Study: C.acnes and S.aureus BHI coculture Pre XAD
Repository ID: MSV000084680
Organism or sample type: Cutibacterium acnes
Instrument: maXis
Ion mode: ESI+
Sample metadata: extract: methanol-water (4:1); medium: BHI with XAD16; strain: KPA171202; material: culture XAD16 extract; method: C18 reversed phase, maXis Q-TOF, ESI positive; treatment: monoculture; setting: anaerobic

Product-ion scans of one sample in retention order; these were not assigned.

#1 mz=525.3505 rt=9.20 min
233.175 58
254.139 60
331.213 126
371.241 97
389.248 293
390.254 63
447.292 116
505.335 106
523.600 57
525.351 999

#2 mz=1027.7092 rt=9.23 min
117.090 38
157.122 22
209.086 20
233.177 59
380.175 22
439.148 18
583.316 22
1025.549 19
1025.698 34
1027.710 999

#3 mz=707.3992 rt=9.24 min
170.064 35
184.070 56
244.125 73
245.150 49
291.160 54
319.153 32
535.250 40
645.334 35
647.373 43
707.397 999

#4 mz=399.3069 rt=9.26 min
132.103 25
167.090 27
285.110 39
291.165 26
336.224 74
383.135 33
384.143 25
397.236 75
397.293 25
399.308 999

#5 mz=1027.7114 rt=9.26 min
115.076 28
175.135 42
311.271 31
358.212 29
371.177 26
781.463 42
827.413 46
1025.524 43
1025.709 51
1027.713 999

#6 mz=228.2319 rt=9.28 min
116.110 101
117.107 55
130.122 58
147.085 50
148.090 106
155.160 50
183.096 252
189.117 108
212.236 49
228.233 999

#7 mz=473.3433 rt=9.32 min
95.086 25
109.099 25
139.076 45
167.068 32
185.082 107
195.064 21
213.079 21
237.077 28
291.143 33
473.346 999

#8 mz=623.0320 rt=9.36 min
331.955 112
393.971 230
413.977 154
415.974 129
455.988 212
475.994 234
477.990 368
540.007 999
558.018 330
623.033 890

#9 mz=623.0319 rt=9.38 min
393.970 213
413.977 156
415.972 144
455.987 199
475.993 231
477.989 345
540.006 999
541.007 123
558.016 314
623.032 953

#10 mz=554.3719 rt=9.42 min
117.091 92
233.178 96
313.204 72
331.212 74
371.240 77
389.251 196
447.293 131
448.293 84
505.334 109
554.373 999

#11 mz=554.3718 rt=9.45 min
117.091 140
313.200 49
331.209 83
371.242 62
389.255 157
447.294 169
448.294 69
497.291 59
505.333 155
554.372 999

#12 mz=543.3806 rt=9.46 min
117.090 346
175.133 314
233.175 524
313.195 388
331.210 460
389.251 999
390.250 341
447.292 745
448.298 248
505.335 556

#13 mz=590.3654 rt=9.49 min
216.138 148
234.148 218
262.145 196
280.155 327
418.222 177
530.349 399
531.348 111
587.549 174
588.550 130
590.365 999

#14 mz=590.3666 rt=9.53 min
216.138 192
234.149 279
262.145 249
280.154 283
418.224 180
530.344 531
531.349 148
587.547 190
588.548 130
590.369 999

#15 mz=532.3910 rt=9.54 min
119.084 125
123.121 84
157.125 110
184.070 76
196.074 99
263.127 93
422.214 84
489.270 116
530.338 148
532.387 999

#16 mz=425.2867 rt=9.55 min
107.089 18
123.084 19
151.111 17
198.998 17
213.004 19
219.111 18
231.017 19
265.075 17
324.325 111
425.286 999

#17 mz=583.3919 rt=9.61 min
242.100 219
325.210 277
335.197 341
409.268 346
421.253 965
422.256 235
423.282 266
558.018 304
581.415 181
583.392 999

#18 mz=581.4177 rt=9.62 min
117.092 999
175.132 940
233.177 739
311.163 634
325.212 970
335.196 848
363.266 592
409.266 781
423.291 766
447.296 653

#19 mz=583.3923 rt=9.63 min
117.090 136
233.176 183
335.197 186
409.268 163
421.258 442
497.357 161
505.335 167
558.014 200
581.412 142
583.393 999

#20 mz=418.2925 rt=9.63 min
132.102 47
171.014 52
234.115 48
279.166 39
291.171 38
306.168 357
336.226 102
373.167 57
381.287 174
418.293 999

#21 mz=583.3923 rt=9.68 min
117.092 55
313.199 50
331.207 60
389.249 115
421.257 100
447.293 103
505.333 52
558.015 77
563.376 54
583.393 999

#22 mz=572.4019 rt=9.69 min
117.091 558
175.131 270
233.175 408
313.199 288
331.203 325
389.251 999
447.292 786
448.295 248
505.333 663
563.378 392

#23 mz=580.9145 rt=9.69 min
117.091 401
175.133 423
233.176 431
313.198 330
331.211 357
389.249 999
447.291 852
505.333 710
521.391 347
563.382 377

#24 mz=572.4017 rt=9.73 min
117.090 689
175.130 428
313.198 354
371.243 386
389.252 999
390.255 395
447.293 834
448.302 370
505.331 593
563.378 438

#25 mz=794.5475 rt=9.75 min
132.101 145
495.265 604
496.265 171
551.328 903
552.334 338
607.390 999
608.394 323
609.390 95
663.451 563
664.455 243

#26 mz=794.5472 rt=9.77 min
132.102 140
439.202 124
495.265 719
496.271 230
551.327 999
552.330 310
607.390 965
608.394 400
663.453 636
664.454 245

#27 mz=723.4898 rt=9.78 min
495.264 460
496.268 180
551.328 499
552.331 210
607.389 401
608.391 169
663.452 196
664.454 89
685.434 999
686.436 272

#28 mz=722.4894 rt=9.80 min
439.203 200
495.265 930
496.269 255
551.328 924
552.332 289
607.392 721
608.394 265
663.453 373
664.458 162
685.435 999

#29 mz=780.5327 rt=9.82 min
118.086 139
439.202 94
495.264 704
496.268 168
551.326 999
552.332 351
607.391 808
608.397 410
663.451 556
664.457 270

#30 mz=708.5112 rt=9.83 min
244.126 176
439.196 137
495.266 999
496.267 412
551.325 982
552.333 293
607.391 580
608.391 274
609.395 86
663.450 410

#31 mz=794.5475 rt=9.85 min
132.102 197
439.204 106
495.266 776
496.271 236
551.328 992
552.331 391
607.391 999
608.393 431
663.452 680
664.455 311

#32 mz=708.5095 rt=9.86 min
244.130 245
439.201 157
495.267 890
496.266 326
551.329 999
552.332 396
607.389 892
608.390 396
663.456 461
664.456 229

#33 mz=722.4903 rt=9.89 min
439.204 183
495.266 896
496.269 273
551.328 999
552.333 380
607.391 778
608.393 304
663.452 414
664.455 186
685.435 798

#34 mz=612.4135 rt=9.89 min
99.082 66
117.091 99
175.132 176
308.153 132
331.207 84
389.253 130
390.257 62
447.294 116
505.337 82
612.417 999

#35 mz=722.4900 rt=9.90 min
439.203 192
495.266 999
496.269 311
551.328 948
552.332 347
607.390 667
608.393 268
663.453 343
664.455 157
685.435 726

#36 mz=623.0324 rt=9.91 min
331.955 125
393.972 193
413.976 139
415.972 147
455.986 174
475.992 191
477.989 383
540.006 922
558.016 332
623.031 999

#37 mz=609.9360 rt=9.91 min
117.090 693
175.133 633
233.173 873
308.151 332
331.212 504
389.255 999
447.289 948
495.264 290
505.334 751
563.376 682

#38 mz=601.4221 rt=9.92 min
117.091 470
175.133 552
233.176 484
313.202 327
331.211 422
371.240 285
389.252 917
447.289 999
505.339 564
563.378 395

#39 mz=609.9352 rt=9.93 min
115.075 229
117.093 364
175.133 714
233.174 436
331.210 471
389.252 890
447.293 999
505.338 638
563.379 426
608.420 281

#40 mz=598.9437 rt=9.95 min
117.093 253
175.134 480
233.173 270
291.158 281
313.201 325
331.209 328
389.251 999
447.292 578
505.335 525
563.376 319

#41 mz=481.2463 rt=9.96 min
145.104 41
189.057 35
191.108 37
204.145 38
234.112 34
275.081 71
425.187 203
426.187 41
479.280 38
481.246 999

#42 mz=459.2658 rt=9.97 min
161.134 35
180.183 27
291.077 982
292.082 212
326.123 28
347.141 999
348.147 168
403.202 594
404.206 156
457.351 198

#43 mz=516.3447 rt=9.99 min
157.123 210
158.124 65
213.077 151
245.118 84
255.155 68
347.142 213
403.203 999
404.215 207
459.272 297
516.348 832

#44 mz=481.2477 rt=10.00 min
118.084 56
119.082 50
163.115 56
195.123 68
351.172 45
425.181 165
426.188 73
443.299 51
463.240 45
481.248 999

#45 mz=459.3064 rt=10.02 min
152.159 19
195.120 21
226.052 18
291.078 100
292.081 59
347.139 69
403.202 85
457.314 37
457.351 120
459.306 999

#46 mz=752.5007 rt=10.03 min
439.203 226
495.265 999
496.268 203
551.328 935
552.333 390
553.344 177
607.390 895
608.393 348
663.452 349
664.455 243

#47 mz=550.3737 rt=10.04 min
185.081 206
190.124 201
217.120 543
235.133 303
258.152 621
276.160 999
322.167 327
336.181 281
378.225 293
550.371 205

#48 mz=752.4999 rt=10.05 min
439.202 194
495.267 959
496.277 176
551.328 982
552.331 549
607.390 999
608.393 439
663.458 563
664.457 257
685.437 258

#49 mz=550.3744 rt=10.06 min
217.124 372
235.133 349
258.148 573
276.161 999
322.166 337
336.179 248
377.186 356
378.224 725
434.291 230
550.376 724

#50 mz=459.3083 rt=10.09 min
457.350 323
459.308 999

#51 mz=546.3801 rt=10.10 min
185.079 252
217.127 104
276.159 90
304.153 82
336.179 85
416.246 79
432.225 75
434.251 325
544.365 116
546.376 999

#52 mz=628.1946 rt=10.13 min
223.064 802
225.043 564
285.008 517
299.062 778
303.020 216
355.070 999
356.073 248
357.069 223
359.026 408
371.103 252

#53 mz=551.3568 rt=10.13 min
167.069 195
185.082 753
258.146 335
276.158 522
304.154 248
378.228 368
379.223 259
439.228 233
549.337 171
551.354 999

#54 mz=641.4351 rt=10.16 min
117.090 108
175.132 189
234.146 113
280.154 436
389.251 206
447.293 310
448.293 94
505.335 225
563.371 129
641.435 999

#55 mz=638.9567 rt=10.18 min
117.092 450
175.132 654
233.174 374
280.155 644
313.198 312
389.252 910
447.291 999
505.333 572
563.376 498
621.417 321

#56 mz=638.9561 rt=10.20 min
117.092 774
175.133 760
233.173 958
280.154 492
331.207 404
389.252 868
447.292 976
505.337 999
563.380 585
621.417 446

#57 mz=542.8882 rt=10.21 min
99.082 317
115.076 354
156.065 361
157.123 999
177.089 355
258.135 559
299.255 431
370.258 667
482.381 814
540.532 346

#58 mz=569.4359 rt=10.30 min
157.101 672
219.174 302
251.146 284
282.281 125
307.204 299
308.212 132
310.312 186
363.267 999
364.270 275
569.429 733

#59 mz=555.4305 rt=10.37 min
181.122 131
190.122 354
195.065 198
208.135 279
223.059 123
236.128 999
237.132 258
252.121 128
254.139 384
391.281 198

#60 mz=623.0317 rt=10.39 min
331.954 96
393.970 221
413.977 150
415.972 122
455.987 208
475.994 231
477.990 407
540.006 999
558.017 319
623.032 927

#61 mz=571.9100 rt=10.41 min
157.123 999
169.085 377
197.083 339
239.058 473
241.072 854
284.294 391
297.132 369
371.241 522
429.280 659
569.431 355

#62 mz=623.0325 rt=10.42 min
331.955 103
393.971 214
413.977 171
415.973 142
455.989 214
475.993 210
477.990 387
540.007 999
558.018 346
623.032 931

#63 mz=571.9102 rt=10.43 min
99.083 144
157.122 999
215.167 205
233.174 185
241.069 279
371.240 185
429.283 176
563.380 135
568.562 154
569.426 154

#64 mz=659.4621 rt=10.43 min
223.143 210
353.207 414
417.218 198
465.333 202
473.280 263
495.265 213
551.328 309
599.438 627
600.441 236
659.464 999

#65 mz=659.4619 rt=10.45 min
223.145 327
269.149 543
353.209 413
417.222 279
465.335 266
495.266 244
577.460 242
599.438 747
600.439 300
659.456 999

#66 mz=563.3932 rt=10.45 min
157.124 267
281.295 243
282.279 568
299.306 212
309.325 166
310.308 549
327.334 232
560.520 999
561.406 172
561.523 324

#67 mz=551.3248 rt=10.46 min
103.090 44
111.046 45
191.127 44
193.088 42
209.095 39
282.273 55
296.260 57
361.160 49
549.331 38
551.327 999

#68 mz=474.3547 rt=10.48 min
119.087 33
132.101 32
250.106 61
269.187 35
362.232 395
363.234 77
432.209 38
471.365 178
472.346 84
474.354 999

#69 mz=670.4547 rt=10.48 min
117.094 381
233.176 362
281.297 239
282.281 257
299.306 459
389.251 644
447.296 389
505.329 378
537.540 365
670.453 999

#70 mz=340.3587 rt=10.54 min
134.097 513
135.079 81
135.101 86
148.088 55
256.261 51
277.070 69
294.172 84
296.329 65
338.284 999
340.356 939

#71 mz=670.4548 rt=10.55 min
117.092 115
175.132 144
282.280 214
299.306 180
389.249 268
447.293 261
505.336 233
537.537 229
563.377 169
670.452 999

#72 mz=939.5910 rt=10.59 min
415.173 38
416.182 33
471.244 43
472.244 53
527.300 40
528.305 54
582.245 57
620.282 22
661.396 27
939.595 999

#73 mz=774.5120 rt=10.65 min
242.159 92
288.159 139
334.164 178
352.174 140
413.268 83
602.366 140
654.469 91
714.491 337
715.498 249
774.512 999

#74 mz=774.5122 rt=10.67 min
288.166 88
306.173 99
334.165 365
335.174 63
352.175 149
602.364 152
654.478 82
714.491 379
772.498 105
774.514 999

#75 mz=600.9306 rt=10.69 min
99.082 100
115.077 76
117.093 151
157.122 999
158.127 128
175.130 120
215.165 288
371.242 201
429.282 164
527.352 94

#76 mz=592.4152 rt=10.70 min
157.121 823
193.046 246
213.080 235
215.170 255
309.327 562
310.310 999
327.336 392
328.334 247
372.240 242
481.277 228

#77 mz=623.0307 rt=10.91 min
393.969 228
413.975 167
415.971 161
455.987 228
475.992 186
477.989 400
540.005 999
541.007 126
558.017 369
623.031 952

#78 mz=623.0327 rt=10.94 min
393.972 200
413.975 184
415.973 149
455.986 181
475.994 203
477.989 358
540.007 999
541.009 128
558.015 294
623.031 759

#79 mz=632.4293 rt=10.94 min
157.122 446
158.130 69
215.165 207
216.168 78
233.180 63
314.102 83
371.240 162
427.282 67
429.286 100
632.429 999

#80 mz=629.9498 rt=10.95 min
115.075 103
157.122 999
175.131 129
215.168 193
216.163 144
233.172 207
295.185 179
353.224 166
429.290 117
604.404 132

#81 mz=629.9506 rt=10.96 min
99.080 129
115.074 323
157.123 999
175.132 135
191.147 128
215.161 232
233.174 218
355.074 154
429.277 237
430.284 147

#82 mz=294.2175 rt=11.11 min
125.070 171
134.095 120
137.070 111
193.132 117
221.162 136
247.146 337
249.160 999
250.158 185
292.197 134
294.216 562

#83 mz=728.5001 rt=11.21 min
117.090 198
175.131 236
331.206 155
389.249 157
447.293 269
505.334 239
621.419 145
622.422 126
685.433 157
728.497 999

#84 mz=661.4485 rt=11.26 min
132.102 64
157.120 250
158.127 59
215.163 111
353.226 72
372.239 61
429.285 104
430.287 64
659.505 170
661.453 999

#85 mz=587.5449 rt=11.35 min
225.122 57
265.955 72
289.190 66
363.164 69
368.118 55
558.013 115
584.415 60
585.403 113
585.503 99
587.549 999

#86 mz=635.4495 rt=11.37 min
283.267 59
286.128 68
311.300 55
409.186 61
412.206 56
521.302 244
522.304 97
523.321 263
633.427 350
635.448 999

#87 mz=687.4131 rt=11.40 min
223.059 43
225.039 32
285.205 32
323.135 30
323.174 34
331.107 29
355.064 70
577.363 28
685.415 100
687.410 999

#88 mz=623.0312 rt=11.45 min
331.957 154
393.968 304
413.975 141
415.975 200
455.987 239
475.993 218
477.991 420
540.006 999
558.018 372
623.033 893

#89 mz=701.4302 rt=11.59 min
119.008 19
155.103 18
220.082 18
280.191 18
335.169 18
443.108 22
475.341 19
698.484 22
699.471 25
701.429 999

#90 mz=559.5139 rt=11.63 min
147.004 66
170.071 59
236.015 58
241.095 59
245.102 58
311.298 60
389.199 69
427.194 53
557.421 87
559.516 999

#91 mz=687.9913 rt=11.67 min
157.123 999
158.129 199
215.164 458
233.178 195
264.181 164
371.243 186
469.316 171
487.324 150
685.445 362
686.444 510

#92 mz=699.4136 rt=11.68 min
183.131 42
265.103 42
285.017 38
375.196 48
567.330 99
568.340 56
623.385 74
679.475 37
697.443 50
699.416 999

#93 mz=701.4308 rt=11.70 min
176.065 44
181.088 54
197.054 32
295.081 31
299.059 31
447.375 31
699.410 379
699.506 36
699.587 30
701.429 999

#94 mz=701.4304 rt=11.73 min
166.096 68
193.082 55
205.067 64
291.096 64
294.952 56
437.168 55
699.417 465
701.428 999

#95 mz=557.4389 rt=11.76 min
139.087 25
176.064 28
277.065 27
314.099 21
361.192 21
367.156 22
393.217 22
429.232 23
554.252 22
557.436 999

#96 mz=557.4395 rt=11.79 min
139.081 58
148.065 60
195.105 52
288.993 57
326.134 52
355.069 82
357.158 57
377.120 63
555.418 67
557.441 999

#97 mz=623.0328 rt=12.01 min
331.955 233
393.971 367
415.976 152
455.997 197
475.996 249
477.984 407
540.008 866
541.010 179
558.015 373
623.034 999

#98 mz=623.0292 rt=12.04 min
309.950 150
351.956 169
393.976 154
457.988 161
475.996 263
477.997 524
540.006 999
541.002 154
558.018 480
623.036 998

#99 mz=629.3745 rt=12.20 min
162.049 54
186.017 45
341.077 37
351.208 35
388.257 35
414.091 38
461.168 36
586.545 36
627.355 143
629.371 999

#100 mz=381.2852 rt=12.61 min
112.076 133
126.090 150
180.101 193
206.118 140
234.113 206
236.130 230
279.172 189
291.172 626
336.230 608
381.288 999

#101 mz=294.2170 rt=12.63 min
125.073 475
134.094 131
137.070 107
191.121 234
193.136 110
221.164 381
247.143 524
248.147 226
249.160 999
294.219 339

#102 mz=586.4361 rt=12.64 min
199.145 60
324.207 80
362.181 104
418.249 360
419.256 153
474.312 999
475.318 160
530.373 211
531.406 100
586.444 171

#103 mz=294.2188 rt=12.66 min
125.072 110
137.069 125
193.132 139
221.164 261
222.171 104
247.145 199
249.161 999
250.164 85
292.205 110
294.219 287

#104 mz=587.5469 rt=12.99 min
288.113 23
354.169 19
453.211 22
585.485 18
587.549 999

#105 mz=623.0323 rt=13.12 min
331.954 141
393.969 184
413.977 129
415.975 110
455.987 222
475.992 230
477.989 410
540.006 999
558.016 328
623.031 806

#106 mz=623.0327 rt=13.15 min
331.954 136
393.970 235
413.976 145
415.971 177
455.985 178
475.993 226
477.990 396
540.006 999
558.017 298
623.032 941

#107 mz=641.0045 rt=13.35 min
187.145 155
476.313 173
489.078 213
490.259 165
547.789 163
548.495 167
580.293 151
602.020 999
622.026 348
623.018 175

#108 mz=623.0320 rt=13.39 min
331.952 123
393.971 217
413.974 128
415.972 125
455.987 192
475.994 199
477.989 360
540.006 999
558.017 332
623.031 954

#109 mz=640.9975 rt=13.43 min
186.130 302
446.787 313
449.809 313
499.795 313
526.757 332
533.684 313
540.010 313
564.835 328
602.026 999
622.030 538

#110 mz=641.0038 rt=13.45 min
146.063 136
198.082 136
424.434 135
520.864 136
540.016 155
561.511 155
602.025 999
603.030 252
622.030 387
623.025 232

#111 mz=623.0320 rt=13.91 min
331.954 113
393.970 222
413.977 123
415.972 140
455.988 198
475.993 209
477.990 379
540.007 974
558.017 314
623.032 999

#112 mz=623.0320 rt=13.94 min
331.953 121
393.971 231
413.976 160
415.972 124
455.988 178
475.993 235
477.989 409
540.006 999
558.016 337
623.032 980

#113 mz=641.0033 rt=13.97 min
185.160 130
195.111 148
302.097 139
329.974 124
362.033 124
424.066 130
582.034 134
602.019 999
623.215 136
625.520 125
